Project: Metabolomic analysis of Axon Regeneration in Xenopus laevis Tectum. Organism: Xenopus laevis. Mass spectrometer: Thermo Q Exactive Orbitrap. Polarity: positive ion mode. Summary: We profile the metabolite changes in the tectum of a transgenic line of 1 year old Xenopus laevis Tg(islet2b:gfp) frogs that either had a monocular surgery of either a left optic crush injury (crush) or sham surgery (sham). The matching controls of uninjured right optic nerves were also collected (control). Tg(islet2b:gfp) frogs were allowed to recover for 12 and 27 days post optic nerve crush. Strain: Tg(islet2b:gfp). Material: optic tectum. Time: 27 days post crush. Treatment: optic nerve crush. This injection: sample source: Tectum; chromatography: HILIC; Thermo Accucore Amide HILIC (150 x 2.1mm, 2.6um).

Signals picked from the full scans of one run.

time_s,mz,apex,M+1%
30,144.138,1.7e5,-
30,363.140,1.6e5,-
30,289.140,1.6e5,-
30,416.285,1.6e5,-
30,181.133,1.6e5,-
30,155.154,1.5e5,-
30,391.192,1.5e5,-
30,407.167,1.5e5,-
30,172.133,1.5e5,-
30,328.320,1.4e5,-
30,386.237,1.4e5,-
30,817.469,1.4e5,-
30,296.243,1.4e5,-
30,86.095,1.3e5,-
30,268.211,1.3e5,-
30,286.273,1.3e5,-
30,115.123,1.3e5,-
30,796.540,1.3e5,-
30,319.115,1.3e5,-
30,462.297,1.2e5,-
30,376.357,1.2e5,-
30,163.001,1.2e5,-
30,629.313,1.2e5,-
30,851.430,1.2e5,-
30,569.313,1.2e5,-
30,329.172,1.2e5,-
30,280.190,1.2e5,-
30,144.102,1.2e5,-
30,340.357,1.2e5,-
30,176.143,1.2e5,-
30,85.076,1.2e5,-
30,276.268,1.1e5,-
30,342.101,1.1e5,-
30,384.346,1.1e5,-
30,451.193,1.1e5,-
30,347.182,1.1e5,-
30,608.383,1.1e5,-
30,316.320,1.1e5,-
30,145.133,1.1e5,-
30,334.286,1.1e5,-
30,421.234,1.1e5,-
30,310.273,1.1e5,-
30,271.274,1.1e5,-
30,414.336,1.1e5,-
30,428.336,1.1e5,-
30,713.442,1.1e5,-
30,550.627,1.1e5,-
30,90.092,1.0e5,-
30,358.331,1.0e5,-
30,230.211,9.9e4,-
30,254.982,9.7e4,-
30,474.290,9.5e4,-
30,340.393,9.2e4,-
30,270.242,9.2e4,-
30,291.216,9.1e4,-
30,358.346,9.1e4,-
30,333.151,9.0e4,-
30,186.995,8.9e4,-
30,390.336,8.9e4,-
30,455.195,8.8e4,-
30,244.227,8.7e4,-
30,91.054,8.7e4,-
30,373.219,8.4e4,-
30,82.053,8.2e4,-
30,152.082,8.2e4,-
30,97.040,8.1e4,-
30,124.076,8.1e4,-
30,482.404,7.9e4,-
30,108.058,7.8e4,-
30,271.151,7.7e4,-
30,106.039,7.7e4,-
31,196.206,5.3e5,8
31,208.118,5.1e5,-
31,130.159,4.5e5,-
31,215.125,4.3e5,-
31,233.078,4.2e5,-
31,132.003,4.1e5,-
31,146.980,3.6e5,-
31,129.139,3.5e5,-
31,195.122,3.1e5,-
31,212.149,3.1e5,-
31,158.154,3.0e5,-
31,182.190,2.9e5,-
31,146.019,2.7e5,-
31,121.974,2.6e5,-
31,356.315,2.6e5,-
31,239.148,2.5e5,-
31,240.180,2.5e5,-
31,172.169,2.4e5,-
31,90.977,2.3e5,-
31,173.078,2.2e5,-
31,228.232,2.2e5,-
31,172.979,1.8e5,-
31,205.191,1.7e5,-
31,169.170,1.6e5,-
31,165.138,1.5e5,-
31,294.279,1.5e5,-
31,222.169,1.5e5,-
31,140.068,1.4e5,-
31,148.097,1.4e5,-
